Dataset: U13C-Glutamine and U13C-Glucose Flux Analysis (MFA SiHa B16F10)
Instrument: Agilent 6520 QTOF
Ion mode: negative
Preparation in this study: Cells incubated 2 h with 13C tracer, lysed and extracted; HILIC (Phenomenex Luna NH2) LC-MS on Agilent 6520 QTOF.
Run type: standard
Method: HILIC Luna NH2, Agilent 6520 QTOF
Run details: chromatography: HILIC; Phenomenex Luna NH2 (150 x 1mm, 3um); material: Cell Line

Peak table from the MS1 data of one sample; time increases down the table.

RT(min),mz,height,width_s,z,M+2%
26.99,639.344,9.2e2,11,-,-
26.99,665.367,8.1e2,14,-,-
26.99,703.375,8.0e2,12,-,-
26.99,347.207,7.8e2,7,-,-
27.01,609.347,1.4e3,15,-,-
27.01,673.366,1.3e3,19,1,-
27.01,176.925,1.3e3,11,-,-
27.01,623.363,1.3e3,35,-,-
27.01,683.364,1.1e3,32,-,-
27.01,715.381,1.1e3,29,-,-
27.01,644.360,1.1e3,7,-,-
27.01,393.157,1.0e3,36,-,-
27.01,713.380,1.0e3,16,-,-
27.01,606.333,8.5e2,25,-,-
27.01,600.322,8.0e2,5,-,-
27.01,487.284,7.5e2,6,-,-
27.03,608.363,1.4e3,10,-,-
27.03,592.330,1.2e3,42,-,-
27.03,477.293,1.1e3,54,-,-
27.03,405.226,8.1e2,17,-,-
27.03,622.335,8.0e2,17,-,-
27.03,733.389,7.5e2,15,-,-
27.03,377.191,7.4e2,21,-,-
27.04,450.288,1.4e3,48,-,-
27.04,476.303,1.4e3,19,-,-
27.04,657.346,1.2e3,22,-,-
27.04,175.957,1.0e3,23,-,-
27.04,334.149,9.4e2,26,-,-
27.04,719.379,9.0e2,19,-,-
27.04,729.390,8.5e2,8,-,-
27.04,597.356,8.0e2,7,-,-
27.04,502.314,7.3e2,8,-,-
27.06,669.367,1.1e3,39,-,-
27.06,783.426,1.1e3,27,1,-
27.06,451.278,8.6e2,29,-,-
27.06,761.388,8.3e2,12,-,-
27.06,775.418,8.3e2,8,-,-
27.06,652.360,7.9e2,22,-,-
27.06,603.333,7.3e2,15,-,-
27.08,701.381,1.5e3,46,1,-
27.08,330.997,1.5e3,25,-,-
27.08,489.300,1.3e3,7,-,-
27.08,685.370,1.2e3,25,1,-
27.08,462.281,1.2e3,27,-,-
27.08,625.357,1.1e3,28,-,-
27.08,675.373,1.0e3,43,-,-
27.08,716.380,1.0e3,19,-,-
27.08,493.311,9.8e2,20,-,-
27.08,248.177,9.6e2,13,-,-
27.08,687.378,9.5e2,31,-,-
27.08,672.356,9.2e2,11,-,-
27.08,621.359,9.1e2,8,-,-
27.08,658.361,8.7e2,27,-,-
27.08,759.404,8.0e2,23,-,-
27.08,725.388,7.7e2,16,-,-
27.08,755.421,7.6e2,17,-,-
27.08,647.357,7.6e2,6,-,-
27.08,605.331,7.4e2,12,-,-
27.09,177.041,1.3e3,28,-,-
27.09,418.251,1.3e3,27,-,-
27.09,551.339,1.1e3,10,-,-
27.09,608.351,1.1e3,10,-,-
27.09,494.299,1.0e3,5,-,-
27.09,737.374,9.4e2,30,-,-
27.09,637.359,9.2e2,37,-,-
27.09,653.369,8.7e2,10,-,-
27.09,713.371,8.2e2,11,-,-
27.09,692.360,8.1e2,8,-,-
27.09,691.373,8.1e2,14,-,-
27.09,622.349,8.0e2,9,-,-
27.09,466.287,8.0e2,30,-,-
27.09,693.389,7.8e2,6,-,-
27.09,594.328,7.6e2,13,-,-
27.11,645.357,1.3e3,49,-,-
27.11,195.911,1.2e3,14,-,-
27.11,656.348,1.2e3,7,-,-
27.11,635.362,1.1e3,35,-,-
27.11,717.385,1.0e3,38,-,-
27.11,564.340,1.0e3,6,-,-
27.11,490.306,9.9e2,12,-,-
27.11,639.354,9.2e2,15,-,-
27.11,209.069,7.8e2,27,-,-
27.11,677.375,7.6e2,25,-,-
27.11,492.307,7.4e2,6,-,-
27.11,670.364,7.3e2,16,-,-
27.13,435.278,1.8e3,59,-,-
27.13,361.189,1.6e3,52,-,-
27.13,445.280,1.5e3,17,-,-
27.13,489.290,1.4e3,24,-,-
27.13,659.363,1.2e3,37,1,88
27.13,483.301,1.1e3,9,-,-
27.13,474.289,1.1e3,26,-,-
27.13,171.138,1.1e3,40,-,-
27.13,644.356,1.0e3,24,-,-
27.13,511.300,1.0e3,13,-,-
27.13,819.419,1.0e3,28,-,-
27.13,505.300,9.6e2,7,-,-
27.13,655.359,9.6e2,21,-,-
27.13,627.341,8.9e2,17,-,-
27.13,590.326,8.2e2,28,-,-
